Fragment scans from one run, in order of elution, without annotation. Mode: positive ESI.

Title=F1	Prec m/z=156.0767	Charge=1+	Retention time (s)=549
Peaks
97.077 [0.029]
98.048 [1.000]
98.097 [0.060]
110.071 [0.915]
113.922 [0.025]
114.067 [0.193]
129.895 [0.028]
139.074 [0.894]
156.078 [0.118]

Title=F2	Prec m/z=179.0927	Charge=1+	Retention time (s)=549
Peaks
95.061 [0.161]
97.040 [0.031]
120.056 [0.030]
137.082 [1.000]
161.082 [0.025]
179.093 [0.203]

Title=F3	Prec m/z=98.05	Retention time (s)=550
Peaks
80.050 [0.020]
81.045 [0.478]
81.070 [0.027]
86.927 [0.021]
98.048 [1.000]

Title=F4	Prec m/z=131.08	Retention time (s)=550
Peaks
85.077 [0.172]
87.005 [0.032]
88.005 [1.000]
89.940 [0.267]
97.010 [0.282]
107.951 [0.118]
109.118 [0.022]
115.964 [0.248]
116.972 [0.026]
121.966 [0.087]

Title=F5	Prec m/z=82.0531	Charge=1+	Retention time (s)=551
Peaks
81.045 [0.304]
82.049 [0.338]
82.053 [1.000]
82.066 [0.625]

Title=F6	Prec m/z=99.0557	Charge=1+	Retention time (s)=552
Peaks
81.070 [0.207]
82.066 [1.000]
88.005 [0.035]
97.010 [0.022]
99.056 [0.610]

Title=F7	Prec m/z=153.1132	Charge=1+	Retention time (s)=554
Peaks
85.077 [0.111]
95.061 [0.145]
97.065 [0.028]
109.076 [0.033]
110.072 [0.138]
111.080 [0.081]
111.092 [0.189]
112.087 [1.000]
126.103 [0.037]
136.087 [0.288]
153.113 [0.589]

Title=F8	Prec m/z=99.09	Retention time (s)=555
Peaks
81.070 [0.289]
82.066 [1.000]
88.005 [0.048]
99.092 [0.371]

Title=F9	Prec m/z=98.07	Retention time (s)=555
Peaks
81.045 [0.169]
83.061 [0.008]
83.906 [0.010]
98.072 [1.000]

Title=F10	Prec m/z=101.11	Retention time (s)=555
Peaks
83.050 [0.321]
84.069 [0.113]
84.081 [0.737]
84.089 [0.114]
101.108 [1.000]

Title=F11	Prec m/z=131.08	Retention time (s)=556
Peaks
85.077 [0.257]
87.005 [0.033]
87.060 [0.025]
88.005 [1.000]
89.007 [0.025]
89.940 [0.227]
95.903 [0.024]
97.010 [0.221]
98.047 [0.031]
107.951 [0.143]
115.964 [0.244]
116.973 [0.046]
121.966 [0.164]

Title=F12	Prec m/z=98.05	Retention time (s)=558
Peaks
81.045 [0.503]
81.070 [0.032]
83.056 [0.022]
98.048 [1.000]

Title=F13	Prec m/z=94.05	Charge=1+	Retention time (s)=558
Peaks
93.045 [0.061]
94.041 [0.171]
94.053 [0.157]
94.066 [1.000]

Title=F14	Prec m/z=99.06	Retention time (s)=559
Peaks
81.070 [0.129]
82.066 [1.000]
88.005 [0.061]

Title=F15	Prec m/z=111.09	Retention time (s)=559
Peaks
84.081 [0.009]
88.005 [0.287]
94.065 [0.033]
96.056 [0.013]
96.069 [0.016]
97.010 [0.098]
111.092 [1.000]

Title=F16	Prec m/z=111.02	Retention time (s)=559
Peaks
82.066 [0.033]
83.061 [0.044]
84.081 [0.040]
88.005 [1.000]
94.066 [0.114]
96.056 [0.046]
96.069 [0.063]
97.010 [0.296]

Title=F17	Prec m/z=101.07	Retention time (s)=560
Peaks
83.050 [0.270]
84.069 [0.121]
84.081 [0.263]
86.084 [0.020]
101.071 [1.000]

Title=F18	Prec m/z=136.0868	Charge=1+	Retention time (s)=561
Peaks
83.061 [0.039]
91.055 [0.027]
95.061 [0.439]
96.069 [0.272]
107.060 [0.017]
109.076 [0.303]
119.061 [0.078]
121.101 [0.024]
136.087 [1.000]

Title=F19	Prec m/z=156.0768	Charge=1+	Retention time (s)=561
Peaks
97.076 [0.026]
98.048 [1.000]
110.072 [0.699]
114.066 [0.212]
115.050 [0.030]
138.067 [0.023]
139.074 [0.967]
156.077 [0.048]

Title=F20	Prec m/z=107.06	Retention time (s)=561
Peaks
80.050 [0.223]
91.055 [0.284]
105.071 [0.056]
107.061 [1.000]

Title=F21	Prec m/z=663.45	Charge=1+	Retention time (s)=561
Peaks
383.140 [0.077]
439.203 [0.419]
495.266 [1.000]
551.328 [0.144]

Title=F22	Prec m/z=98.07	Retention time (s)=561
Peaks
80.050 [0.011]
81.045 [0.197]
81.070 [0.010]
87.004 [0.030]
98.072 [1.000]

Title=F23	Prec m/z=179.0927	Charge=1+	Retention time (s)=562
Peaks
95.061 [0.161]
97.040 [0.026]
120.056 [0.031]
137.082 [1.000]
138.103 [0.020]
161.082 [0.026]
179.093 [0.204]

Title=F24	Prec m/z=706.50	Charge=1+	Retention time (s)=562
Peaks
383.141 [0.026]
439.203 [0.201]
495.266 [1.000]
551.328 [0.439]
607.390 [0.092]

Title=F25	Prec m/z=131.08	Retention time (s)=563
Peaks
85.076 [0.136]
87.005 [0.032]
88.005 [1.000]
89.941 [0.187]
97.010 [0.372]
107.951 [0.086]
113.964 [0.027]
115.964 [0.278]
116.972 [0.059]
121.966 [0.072]

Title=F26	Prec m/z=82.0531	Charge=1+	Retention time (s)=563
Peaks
81.045 [0.363]
82.049 [0.454]
82.053 [1.000]
82.066 [0.539]

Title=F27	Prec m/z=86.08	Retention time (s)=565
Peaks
85.076 [0.255]
86.037 [0.151]
86.044 [0.521]
86.061 [0.408]
86.080 [0.489]
86.084 [1.000]
86.097 [0.153]

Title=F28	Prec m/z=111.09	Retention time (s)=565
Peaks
83.061 [0.009]
84.081 [0.012]
88.005 [0.275]
94.065 [0.041]
96.056 [0.016]
96.069 [0.019]
97.010 [0.080]
111.092 [1.000]

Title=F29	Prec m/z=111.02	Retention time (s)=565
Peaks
82.066 [0.024]
83.061 [0.033]
84.081 [0.041]
88.005 [1.000]
94.066 [0.109]
96.056 [0.028]
96.069 [0.049]
97.010 [0.308]
111.019 [0.028]

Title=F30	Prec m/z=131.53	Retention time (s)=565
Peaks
80.940 [0.026]
85.077 [0.108]
86.097 [0.039]
88.005 [1.000]
89.940 [0.048]
97.010 [0.328]
98.048 [0.027]
103.956 [0.032]
107.951 [0.026]
115.964 [0.248]
116.972 [0.034]
121.966 [0.440]

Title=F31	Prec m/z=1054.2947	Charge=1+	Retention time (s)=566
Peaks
91.058 [0.580]
138.012 [0.067]
149.045 [0.205]
167.055 [0.568]
185.887 [0.063]
221.083 [0.259]
225.042 [0.692]
239.095 [0.946]
281.051 [0.121]
285.009 [0.567]
299.061 [1.000]
342.997 [0.070]
344.977 [0.343]
355.068 [0.905]
359.027 [0.955]
415.037 [0.123]
418.995 [0.083]
713.036 [0.075]

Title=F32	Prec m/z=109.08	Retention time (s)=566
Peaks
80.050 [0.014]
81.070 [0.110]
82.066 [0.112]
92.050 [0.042]
109.076 [1.000]

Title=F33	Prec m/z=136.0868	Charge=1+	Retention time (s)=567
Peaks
82.066 [0.012]
91.055 [0.018]
94.049 [0.013]
95.061 [0.361]
96.069 [0.193]
107.061 [0.018]
109.076 [0.286]
119.061 [0.028]
121.101 [0.032]
136.087 [1.000]

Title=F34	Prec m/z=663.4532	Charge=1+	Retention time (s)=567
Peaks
383.142 [0.095]
439.203 [0.429]
495.266 [1.000]
551.329 [0.161]

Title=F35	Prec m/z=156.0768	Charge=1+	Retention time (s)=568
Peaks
97.076 [0.052]
97.117 [0.024]
98.048 [0.934]
98.097 [0.039]
110.072 [0.908]
112.087 [0.036]
114.066 [0.193]
139.074 [1.000]
139.123 [0.047]
156.077 [0.054]

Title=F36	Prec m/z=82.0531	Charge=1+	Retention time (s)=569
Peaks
81.045 [0.306]
82.049 [0.394]
82.053 [1.000]
82.066 [0.607]

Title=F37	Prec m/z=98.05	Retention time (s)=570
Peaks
81.045 [0.474]
87.004 [0.027]
98.048 [1.000]

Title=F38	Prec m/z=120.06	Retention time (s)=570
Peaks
92.058 [0.071]
92.105 [0.064]
93.045 [1.000]
105.070 [0.436]

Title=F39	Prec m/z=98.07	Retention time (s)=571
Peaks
80.050 [0.009]
81.045 [0.209]
81.070 [0.009]
87.004 [0.011]
98.072 [1.000]

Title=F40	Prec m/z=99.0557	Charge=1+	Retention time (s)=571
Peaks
81.070 [0.158]
82.066 [1.000]
88.005 [0.030]
99.056 [0.546]

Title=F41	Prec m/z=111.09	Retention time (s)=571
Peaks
83.061 [0.012]
84.081 [0.014]
88.005 [0.305]
94.065 [0.036]
96.056 [0.013]
96.069 [0.018]
97.010 [0.099]
111.092 [1.000]

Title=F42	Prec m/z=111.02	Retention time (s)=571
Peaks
83.061 [0.040]
84.081 [0.038]
88.005 [1.000]
94.066 [0.111]
96.056 [0.039]
96.069 [0.044]
97.010 [0.306]

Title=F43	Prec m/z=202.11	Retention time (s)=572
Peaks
120.056 [0.070]
161.082 [1.000]
179.093 [0.124]
202.109 [0.126]

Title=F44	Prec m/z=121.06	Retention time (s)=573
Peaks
81.045 [1.000]
91.055 [0.086]
93.070 [0.260]
121.064 [0.788]

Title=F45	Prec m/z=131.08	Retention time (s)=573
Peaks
85.076 [0.103]
88.005 [1.000]
89.940 [0.279]
91.056 [0.024]
97.010 [0.324]
98.048 [0.026]
100.859 [0.025]
107.951 [0.148]
115.964 [0.259]
116.972 [0.042]
121.966 [0.058]
127.850 [0.025]

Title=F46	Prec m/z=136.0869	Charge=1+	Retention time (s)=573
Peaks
82.065 [0.017]
83.061 [0.035]
91.055 [0.020]
93.045 [0.016]
95.061 [0.351]
96.069 [0.198]
107.061 [0.021]
109.076 [0.204]
119.061 [0.029]
121.101 [0.028]
136.087 [1.000]

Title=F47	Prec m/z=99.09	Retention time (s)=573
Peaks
81.070 [0.163]
82.066 [1.000]
88.005 [0.088]
99.092 [0.298]

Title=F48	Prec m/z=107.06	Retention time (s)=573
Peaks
80.050 [0.340]
91.054 [0.287]
105.070 [0.162]
107.061 [1.000]

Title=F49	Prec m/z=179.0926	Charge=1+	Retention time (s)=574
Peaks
95.061 [0.183]
97.040 [0.029]
110.071 [0.021]
120.056 [0.034]
137.082 [1.000]
161.083 [0.023]
179.093 [0.203]

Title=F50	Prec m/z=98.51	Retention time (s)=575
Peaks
81.045 [0.177]
81.070 [0.153]
82.066 [1.000]

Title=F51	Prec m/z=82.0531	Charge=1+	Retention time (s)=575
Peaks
81.045 [0.402]
82.049 [0.366]
82.053 [1.000]
82.066 [0.374]

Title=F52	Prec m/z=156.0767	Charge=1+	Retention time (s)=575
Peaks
97.076 [0.028]
98.048 [1.000]
110.072 [0.798]
112.078 [0.026]
114.067 [0.226]
139.074 [0.921]
156.077 [0.037]

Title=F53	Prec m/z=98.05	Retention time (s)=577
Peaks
81.045 [0.522]
98.048 [1.000]

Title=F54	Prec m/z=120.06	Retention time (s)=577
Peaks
92.058 [0.082]
93.045 [1.000]
105.070 [0.516]
117.036 [0.056]

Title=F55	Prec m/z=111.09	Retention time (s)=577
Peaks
88.005 [0.391]
94.066 [0.031]
96.056 [0.013]
96.069 [0.011]
97.010 [0.107]
111.092 [1.000]

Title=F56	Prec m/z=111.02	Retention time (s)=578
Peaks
83.061 [0.035]
88.005 [1.000]
93.070 [0.036]
94.066 [0.078]
96.056 [0.033]
96.068 [0.031]
97.010 [0.365]

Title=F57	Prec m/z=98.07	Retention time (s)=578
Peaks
81.045 [0.156]
87.005 [0.010]
98.072 [1.000]

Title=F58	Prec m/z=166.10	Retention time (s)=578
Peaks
84.045 [0.033]
115.964 [0.170]
116.972 [0.029]
124.087 [1.000]
125.071 [0.072]
125.082 [0.024]
142.967 [0.022]
151.075 [0.033]
166.097 [0.523]

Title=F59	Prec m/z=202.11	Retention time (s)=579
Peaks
120.056 [0.074]
161.082 [1.000]
179.093 [0.102]
202.109 [0.146]

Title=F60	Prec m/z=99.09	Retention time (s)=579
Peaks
81.070 [0.161]
82.066 [1.000]
88.005 [0.080]
97.010 [0.030]
99.092 [0.283]

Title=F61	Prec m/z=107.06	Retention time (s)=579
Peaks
80.050 [0.217]
91.055 [0.360]
105.070 [0.133]
107.061 [1.000]

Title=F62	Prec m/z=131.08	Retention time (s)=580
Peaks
83.083 [0.038]
85.077 [0.244]
88.005 [1.000]
89.940 [0.527]
91.077 [0.039]
97.010 [0.311]
107.951 [0.096]
115.964 [0.242]
121.966 [0.162]

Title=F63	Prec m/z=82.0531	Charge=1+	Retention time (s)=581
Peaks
81.045 [0.372]
82.049 [0.402]
82.053 [1.000]
82.066 [0.498]

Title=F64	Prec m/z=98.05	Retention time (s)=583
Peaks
81.045 [0.540]
83.056 [0.024]
87.005 [0.049]
98.048 [1.000]

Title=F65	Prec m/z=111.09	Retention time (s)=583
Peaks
88.005 [0.336]
94.066 [0.029]
96.056 [0.022]
96.069 [0.019]
97.010 [0.117]
111.092 [1.000]

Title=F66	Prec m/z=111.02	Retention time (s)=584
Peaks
83.061 [0.030]
88.005 [1.000]
94.065 [0.094]
96.056 [0.035]
96.069 [0.044]
97.010 [0.312]
111.019 [0.025]

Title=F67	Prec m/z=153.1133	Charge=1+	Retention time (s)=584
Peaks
82.053 [0.022]
85.077 [0.099]
95.061 [0.146]
97.065 [0.041]
109.076 [0.021]
110.072 [0.125]
111.080 [0.068]
111.092 [0.210]
112.087 [1.000]
136.087 [0.277]
153.113 [0.494]

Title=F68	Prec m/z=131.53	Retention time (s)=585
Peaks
85.076 [0.057]
86.097 [0.028]
88.005 [1.000]
89.940 [0.032]
97.010 [0.318]
103.956 [0.025]
115.964 [0.277]
116.972 [0.024]
121.966 [0.290]

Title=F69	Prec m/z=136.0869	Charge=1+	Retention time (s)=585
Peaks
91.055 [0.027]
93.046 [0.018]
94.049 [0.018]
95.061 [0.315]
96.068 [0.168]
109.076 [0.170]
119.060 [0.027]
121.101 [0.023]
127.950 [0.017]
136.087 [1.000]

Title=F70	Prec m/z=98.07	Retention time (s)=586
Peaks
81.045 [0.193]
81.053 [0.031]
98.072 [1.000]

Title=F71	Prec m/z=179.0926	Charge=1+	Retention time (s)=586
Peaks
95.061 [0.166]
97.040 [0.025]
120.056 [0.028]
137.082 [1.000]
161.082 [0.029]
179.093 [0.189]

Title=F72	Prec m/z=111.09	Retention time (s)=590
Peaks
83.061 [0.010]
88.005 [0.338]
94.065 [0.030]
96.056 [0.010]
96.069 [0.017]
97.010 [0.115]
111.092 [1.000]

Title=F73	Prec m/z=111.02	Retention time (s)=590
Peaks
83.061 [0.029]
88.005 [1.000]
93.070 [0.026]
94.066 [0.081]
96.056 [0.034]
96.069 [0.037]
97.010 [0.308]
111.019 [0.036]

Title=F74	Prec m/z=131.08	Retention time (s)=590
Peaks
85.077 [0.170]
88.005 [1.000]
89.941 [0.211]
97.010 [0.243]
98.048 [0.021]
107.951 [0.134]
115.964 [0.191]
116.972 [0.035]
121.966 [0.105]
129.090 [0.021]

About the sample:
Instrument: Q Exactive
Preparation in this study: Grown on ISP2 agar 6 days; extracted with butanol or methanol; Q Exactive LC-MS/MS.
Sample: time: 6 days; medium: ISP2 agar; run type: medium control; strain: J1074
Title: Streptomyces albus J1074
